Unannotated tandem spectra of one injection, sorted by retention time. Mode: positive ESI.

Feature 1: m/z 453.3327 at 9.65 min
(184.890 | 5)
(187.035 | 100)
(188.039 | 11)
(453.330 | 12)

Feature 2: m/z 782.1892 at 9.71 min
(187.034 | 2)
(223.061 | 2)
(284.822 | 1)
(355.074 | 1)
(356.072 | 2)
(357.068 | 6)
(358.070 | 1)
(359.065 | 1)
(361.023 | 3)
(373.091 | 1)
(374.081 | 1)
(430.076 | 2)
(432.082 | 1)
(780.088 | 1)
(782.189 | 100)

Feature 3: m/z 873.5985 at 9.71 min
(216.926 | 2)
(233.175 | 2)
(285.814 | 2)
(593.267 | 4)
(599.495 | 4)
(692.666 | 2)
(873.602 | 100)

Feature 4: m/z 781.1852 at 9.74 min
(187.036 | 5)
(225.043 | 4)
(299.064 | 5)
(300.056 | 3)
(301.059 | 4)
(342.767 | 4)
(355.068 | 6)
(356.072 | 8)
(357.069 | 6)
(358.060 | 3)
(781.187 | 100)

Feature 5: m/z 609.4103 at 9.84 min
(184.886 | 7)
(284.813 | 5)
(607.488 | 4)
(609.410 | 100)

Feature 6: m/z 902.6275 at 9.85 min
(117.088 | 3)
(679.461 | 2)
(824.656 | 2)
(900.926 | 3)
(902.622 | 100)

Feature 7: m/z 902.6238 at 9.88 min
(400.731 | 2)
(900.615 | 2)
(902.625 | 100)

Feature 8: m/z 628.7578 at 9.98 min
(158.962 | 7)
(190.901 | 6)
(266.280 | 7)
(356.069 | 6)
(607.618 | 7)
(625.401 | 12)
(626.407 | 10)
(628.760 | 100)

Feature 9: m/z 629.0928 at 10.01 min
(284.808 | 2)
(629.093 | 100)

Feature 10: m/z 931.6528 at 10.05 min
(931.646 | 97)
(932.148 | 100)

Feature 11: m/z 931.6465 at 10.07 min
(931.648 | 100)
(931.941 | 2)

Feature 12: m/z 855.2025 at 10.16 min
(216.986 | 4)
(223.062 | 4)
(281.049 | 3)
(282.049 | 6)
(297.078 | 4)
(299.062 | 5)
(342.018 | 4)
(343.006 | 5)
(355.070 | 13)
(356.069 | 18)
(357.066 | 14)
(358.068 | 5)
(360.037 | 4)
(371.099 | 7)
(372.104 | 7)
(373.098 | 7)
(412.858 | 4)
(431.088 | 4)
(659.489 | 3)
(851.677 | 6)
(852.694 | 16)
(853.497 | 4)
(853.684 | 10)
(855.207 | 100)

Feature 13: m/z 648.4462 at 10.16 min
(184.889 | 4)
(216.922 | 3)
(264.265 | 7)
(266.293 | 3)
(278.284 | 6)
(279.290 | 3)
(538.519 | 8)
(632.633 | 4)
(645.486 | 6)
(646.485 | 5)
(648.440 | 100)

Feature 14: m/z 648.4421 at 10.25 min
(264.269 | 5)
(282.282 | 1)
(290.156 | 1)
(447.296 | 1)
(538.516 | 1)
(563.374 | 1)
(632.627 | 1)
(633.637 | 1)
(646.647 | 1)
(648.441 | 100)

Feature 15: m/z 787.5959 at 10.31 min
(187.035 | 100)
(188.040 | 8)
(205.046 | 4)
(623.560 | 10)
(787.601 | 50)

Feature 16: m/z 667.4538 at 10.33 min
(254.284 | 3)
(282.277 | 11)
(664.445 | 3)
(667.454 | 100)

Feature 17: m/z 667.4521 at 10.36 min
(280.269 | 2)
(282.278 | 4)
(283.265 | 3)
(300.289 | 1)
(351.234 | 1)
(563.374 | 1)
(664.487 | 1)
(667.454 | 100)

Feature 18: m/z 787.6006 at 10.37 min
(187.035 | 100)
(188.038 | 17)
(623.549 | 24)
(624.554 | 5)
(785.583 | 5)
(787.602 | 68)

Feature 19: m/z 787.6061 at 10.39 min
(187.036 | 100)
(188.039 | 12)
(623.555 | 8)
(624.555 | 6)
(787.601 | 56)

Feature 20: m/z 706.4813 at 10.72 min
(686.802 | 7)
(687.140 | 9)
(687.475 | 6)
(703.211 | 3)
(704.596 | 4)
(704.656 | 3)
(706.483 | 100)

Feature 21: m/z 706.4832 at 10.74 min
(438.281 | 1)
(447.286 | 1)
(686.799 | 3)
(687.474 | 1)
(699.098 | 1)
(706.483 | 100)

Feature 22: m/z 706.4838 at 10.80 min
(438.287 | 1)
(703.734 | 1)
(706.484 | 100)

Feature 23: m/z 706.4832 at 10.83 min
(184.072 | 1)
(380.741 | 1)
(409.269 | 1)
(467.315 | 1)
(495.260 | 1)
(505.334 | 1)
(551.327 | 1)
(607.385 | 1)
(663.456 | 1)
(664.459 | 1)
(703.713 | 1)
(706.484 | 100)

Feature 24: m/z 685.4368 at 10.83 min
(682.654 | 1)
(685.437 | 100)

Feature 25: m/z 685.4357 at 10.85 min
(685.436 | 100)

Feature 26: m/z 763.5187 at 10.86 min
(98.070 | 4)
(101.070 | 100)
(102.073 | 10)
(706.151 | 13)
(706.484 | 18)
(706.816 | 10)
(707.153 | 10)

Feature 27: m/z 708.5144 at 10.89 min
(551.328 | 5)
(663.452 | 5)
(706.148 | 84)
(706.483 | 100)
(706.818 | 64)

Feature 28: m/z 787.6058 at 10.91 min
(124.086 | 7)
(187.036 | 100)
(188.038 | 10)
(623.554 | 11)
(624.555 | 7)
(784.529 | 5)
(787.599 | 53)

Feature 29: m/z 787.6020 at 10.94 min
(187.036 | 100)
(188.038 | 8)
(623.557 | 12)
(624.556 | 6)
(787.602 | 50)

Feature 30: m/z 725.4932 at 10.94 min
(685.437 | 100)
(686.442 | 44)
(687.443 | 10)
(725.497 | 37)

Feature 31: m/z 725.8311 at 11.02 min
(186.126 | 1)
(233.174 | 1)
(389.257 | 1)
(409.270 | 1)
(438.289 | 1)
(448.295 | 1)
(467.308 | 1)
(525.353 | 1)
(563.383 | 1)
(685.439 | 15)
(686.444 | 6)
(687.440 | 2)
(706.146 | 1)
(722.230 | 1)
(722.473 | 1)
(722.588 | 1)
(722.734 | 1)
(723.995 | 1)
(725.831 | 100)

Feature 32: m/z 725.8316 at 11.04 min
(117.092 | 1)
(226.950 | 1)
(380.248 | 1)
(438.290 | 1)
(467.314 | 1)
(685.434 | 7)
(686.443 | 5)
(687.434 | 1)
(722.483 | 1)
(725.831 | 100)

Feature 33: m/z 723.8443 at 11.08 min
(216.919 | 10)
(226.950 | 10)
(409.260 | 9)
(438.288 | 14)
(447.282 | 9)
(467.309 | 9)
(496.323 | 15)
(583.400 | 10)
(621.425 | 10)
(685.434 | 100)
(686.437 | 36)
(720.988 | 9)
(721.239 | 9)
(721.582 | 17)

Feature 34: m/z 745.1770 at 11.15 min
(342.222 | 4)
(725.497 | 21)
(725.828 | 24)
(726.165 | 13)
(726.500 | 9)
(743.005 | 8)
(743.519 | 5)
(745.177 | 100)

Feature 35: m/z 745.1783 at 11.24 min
(175.132 | 1)
(409.269 | 1)
(447.292 | 1)
(467.313 | 1)
(496.325 | 1)
(496.830 | 1)
(703.729 | 1)
(725.833 | 2)
(743.496 | 1)
(745.178 | 100)

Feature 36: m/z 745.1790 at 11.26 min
(409.266 | 1)
(447.292 | 1)
(496.321 | 1)
(525.350 | 1)
(725.855 | 1)
(742.407 | 1)
(743.001 | 1)
(745.178 | 100)

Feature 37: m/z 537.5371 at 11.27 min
(281.293 | 15)
(282.279 | 100)
(283.282 | 23)
(299.305 | 22)
(300.305 | 5)
(537.539 | 4)

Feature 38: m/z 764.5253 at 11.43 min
(744.842 | 24)
(745.181 | 12)
(745.515 | 14)
(746.185 | 5)
(761.997 | 6)
(762.251 | 8)
(762.507 | 5)
(762.758 | 6)
(764.528 | 100)

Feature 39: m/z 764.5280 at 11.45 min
(744.841 | 8)
(745.174 | 4)
(745.516 | 4)
(759.644 | 3)
(762.007 | 4)
(762.507 | 4)
(762.760 | 2)
(764.527 | 100)

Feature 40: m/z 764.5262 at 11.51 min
(496.321 | 1)
(525.858 | 1)
(745.162 | 1)
(747.036 | 1)
(750.025 | 1)
(762.003 | 1)
(762.247 | 2)
(764.526 | 100)

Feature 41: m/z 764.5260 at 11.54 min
(215.145 | 1)
(409.264 | 1)
(447.298 | 1)
(467.314 | 1)
(621.414 | 1)
(745.180 | 1)
(762.010 | 1)
(762.253 | 2)
(762.506 | 1)
(762.758 | 1)
(764.526 | 100)

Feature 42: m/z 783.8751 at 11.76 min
(187.036 | 5)
(764.192 | 3)
(764.529 | 3)
(764.855 | 2)
(783.871 | 100)

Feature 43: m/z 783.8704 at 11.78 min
(187.037 | 3)
(409.264 | 2)
(409.777 | 2)
(525.353 | 2)
(764.540 | 2)
(766.010 | 2)
(781.185 | 2)
(782.173 | 2)
(783.873 | 100)

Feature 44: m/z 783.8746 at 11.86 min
(165.090 | 1)
(166.093 | 1)
(187.035 | 2)
(780.516 | 1)
(783.873 | 100)

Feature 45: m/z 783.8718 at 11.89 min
(187.034 | 1)
(496.338 | 1)
(525.352 | 1)
(766.981 | 1)
(769.513 | 1)
(780.273 | 1)
(780.528 | 1)
(780.902 | 1)
(782.177 | 1)
(783.873 | 100)

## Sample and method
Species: Homo sapiens
Instrument: maXis
Preparation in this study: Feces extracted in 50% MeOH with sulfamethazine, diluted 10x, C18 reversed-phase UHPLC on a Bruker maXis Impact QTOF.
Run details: material: feces; treatment: no buffer; clinical group: HIV infection with opioid and methamphetamine addiction; extract: 50% methanol; method: C18 RP-UHPLC, Bruker maXis Impact
Data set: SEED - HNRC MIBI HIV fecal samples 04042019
